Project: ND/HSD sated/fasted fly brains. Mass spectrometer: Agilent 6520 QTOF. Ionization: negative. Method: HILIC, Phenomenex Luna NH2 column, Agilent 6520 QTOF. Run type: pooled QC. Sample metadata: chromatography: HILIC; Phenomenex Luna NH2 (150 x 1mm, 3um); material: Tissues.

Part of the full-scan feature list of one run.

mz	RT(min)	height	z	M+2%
176.932	21.18	8.6e2	-	-
291.083	21.18	8.1e2	-	-
580.973	21.18	8.1e2	-	-
331.899	21.18	7.2e2	-	-
445.016	21.18	6.7e2	-	-
425.017	21.19	2.4e3	1	13
534.808	21.19	1.2e3	-	-
407.005	21.19	9.8e2	-	-
502.995	21.21	1.8e3	1	21
369.020	21.21	1.5e3	-	-
337.898	21.21	1.5e3	-	-
270.880	21.21	1.5e3	-	-
129.056	21.21	1.2e3	-	-
208.934	21.23	2.2e3	-	-
384.997	21.23	1.5e3	-	-
414.868	21.23	7.7e2	-	-
134.973	21.23	7.0e2	-	-
505.991	21.23	6.6e2	-	-
210.920	21.24	2.3e3	-	-
157.120	21.24	1.1e3	-	-
138.937	21.24	9.5e2	-	-
94.982	21.24	7.4e2	-	-
235.917	21.24	7.2e2	-	-
137.937	21.24	6.7e2	-	-
468.846	21.24	6.6e2	-	-
194.936	21.26	2.3e3	-	-
167.024	21.26	1.0e3	-	-
176.942	21.26	9.8e2	-	-
311.900	21.26	8.8e2	-	-
176.978	21.26	7.4e2	-	-
272.878	21.28	2.0e3	1	-
116.961	21.28	1.8e3	-	-
691.976	21.28	1.1e3	-	-
314.891	21.28	9.7e2	-	-
456.832	21.28	7.5e2	-	-
354.854	21.29	1.1e3	-	-
274.883	21.31	1.5e3	-	-
255.233	21.31	1.3e3	-	-
288.914	21.31	1.2e3	-	-
432.828	21.31	1.1e3	-	-
364.894	21.31	9.0e2	-	-
150.940	21.31	8.3e2	-	-
98.953	21.31	7.7e2	-	-
116.929	21.31	6.9e2	-	-
259.922	21.33	7.5e2	-	-
143.106	21.34	6.7e2	-	-
186.979	21.36	9.8e2	-	-
313.890	21.36	9.3e2	-	-
236.912	21.36	7.8e2	-	-
208.068	21.36	7.3e2	-	-
246.062	21.38	1.1e3	-	-
175.950	21.39	7.9e2	-	-
390.946	21.39	6.8e2	-	-
133.014	21.41	9.5e2	-	-
291.083	21.43	2.2e3	-	-
121.131	21.43	1.2e3	-	-
394.958	21.43	9.8e2	-	-
270.933	21.43	9.5e2	-	-
337.035	21.43	6.9e2	-	-
532.894	21.43	6.9e2	-	-
430.970	21.44	1.3e3	-	-
378.991	21.44	1.0e3	-	-
551.040	21.44	9.9e2	-	-
212.911	21.44	8.8e2	-	-
253.018	21.44	8.6e2	-	-
197.042	21.44	8.2e2	-	-
967.996	21.44	7.2e2	-	-
332.901	21.44	7.0e2	-	-
195.905	21.44	6.8e2	-	-
296.883	21.44	6.7e2	-	-
352.995	21.46	1.7e3	-	-
456.967	21.46	1.5e3	-	-
360.979	21.46	1.5e3	-	-
398.858	21.46	1.0e3	-	-
601.318	21.46	9.0e2	-	-
508.948	21.46	8.5e2	-	-
468.851	21.46	8.3e2	-	-
486.855	21.46	7.1e2	-	-
880.022	21.48	1.9e3	-	-
195.046	21.48	9.8e2	-	-
235.917	21.48	7.2e2	-	-
370.868	21.49	2.1e3	-	-
505.993	21.49	7.0e2	-	-
194.935	21.51	2.0e3	-	-
314.889	21.51	9.8e2	-	-
189.041	21.51	7.9e2	-	-
141.016	21.51	6.7e2	-	-
272.880	21.53	2.0e3	-	-
177.039	21.53	1.3e3	-	-
208.070	21.53	7.5e2	-	-
270.880	21.54	1.5e3	-	-
253.022	21.54	6.7e2	-	-
330.900	21.56	1.5e3	-	-
214.914	21.56	1.0e3	-	-
338.895	21.58	1.6e3	-	-
176.933	21.58	8.0e2	-	-
186.977	21.58	7.8e2	-	-
197.037	21.59	8.7e2	-	-
364.892	21.59	7.3e2	-	-
288.910	21.61	1.2e3	-	-
414.875	21.61	9.4e2	-	-
177.037	21.61	7.7e2	-	-
283.262	21.61	7.0e2	-	-
210.918	21.64	2.3e3	-	-
173.110	21.66	7.5e2	-	-
288.914	21.66	7.5e2	-	-
204.034	21.68	1.8e3	-	-
780.023	21.68	1.4e3	1	-
398.861	21.68	1.1e3	-	-
309.508	21.69	2.1e3	2	-
534.810	21.69	1.3e3	-	-
764.048	21.69	1.2e3	1	-
311.901	21.69	8.8e2	-	-
132.937	21.71	2.0e3	-	-
117.020	21.71	1.9e3	-	-
192.904	21.71	1.8e3	-	-
335.902	21.71	1.6e3	-	-
248.027	21.71	1.5e3	-	-
194.939	21.73	2.1e3	-	-
129.020	21.73	1.9e3	-	-
147.030	21.73	1.9e3	-	-
293.996	21.73	9.4e2	-	-
171.103	21.73	9.4e2	-	-
371.867	21.73	8.6e2	-	-
248.975	21.73	7.0e2	-	-
165.135	21.74	1.1e3	-	-
502.927	21.74	8.7e2	-	-
505.991	21.74	8.0e2	-	-
314.883	21.76	9.1e2	-	-
334.871	21.78	6.8e2	-	-
176.045	21.79	1.3e3	-	-
288.956	21.79	7.2e2	-	-
150.942	21.79	6.6e2	-	-
134.037	21.81	2.4e3	-	-
300.016	21.81	1.5e3	-	-
157.121	21.81	1.3e3	-	-
90.020	21.81	9.1e2	-	-
89.043	21.81	7.4e2	-	-
450.948	21.81	6.9e2	-	-
983.998	21.81	6.6e2	-	-
196.036	21.83	2.2e3	-	-
179.029	21.83	1.7e3	-	-
226.941	21.83	1.3e3	-	-
152.045	21.83	1.3e3	-	-
371.974	21.83	1.0e3	-	-
444.912	21.83	7.2e2	-	-
366.935	21.83	6.8e2	-	-
85.030	21.83	6.8e2	-	-
586.925	21.83	6.7e2	-	-
377.994	21.84	2.1e3	-	-
456.967	21.84	1.6e3	-	-
508.948	21.84	1.5e3	-	-
417.095	21.84	1.4e3	-	-
206.967	21.84	8.8e2	-	-
222.941	21.84	7.5e2	-	-
199.044	21.86	1.4e3	-	-
129.018	21.89	1.4e3	-	-
210.915	21.93	2.0e3	-	-
129.055	21.93	1.0e3	-	-
414.867	21.93	8.6e2	-	-
340.938	21.98	8.1e2	-	-
418.915	21.98	8.0e2	-	-
354.851	21.98	7.7e2	-	-
435.126	21.99	1.8e3	-	-
196.978	21.99	1.7e3	-	-
270.937	21.99	7.3e2	-	-
262.958	22.01	9.1e2	-	-
306.075	22.01	7.8e2	-	-
274.884	22.03	1.4e3	-	-
214.920	22.03	8.9e2	-	-
208.937	22.04	1.6e3	-	-
288.914	22.04	1.1e3	-	-
133.016	22.04	7.2e2	-	-
233.926	22.06	1.8e3	-	-
186.980	22.08	8.7e2	-	-
176.937	22.08	8.6e2	-	-
143.108	22.08	6.8e2	-	-
157.087	22.09	1.6e3	-	-
430.835	22.09	1.1e3	-	-
212.912	22.09	8.3e2	-	-
364.887	22.09	7.9e2	-	-
350.850	22.13	1.0e3	-	-
306.080	22.14	7.0e2	-	-
194.906	22.16	1.7e3	-	-
350.857	22.19	8.6e2	-	-
254.907	22.19	7.5e2	-	-
274.881	22.21	1.5e3	-	-
133.013	22.21	9.8e2	-	-
252.927	22.23	1.7e3	-	-
167.023	22.23	8.0e2	-	-
312.978	22.24	7.7e2	-	-
227.945	22.26	1.4e3	-	-
401.910	22.28	1.7e3	1	-
322.931	22.28	1.3e3	-	-
166.976	22.28	1.0e3	-	-
176.046	22.28	8.4e2	-	-
400.908	22.28	6.8e2	-	-
78.960	22.29	1.2e3	-	-
149.969	22.29	1.2e3	-	-
244.952	22.29	1.0e3	-	-
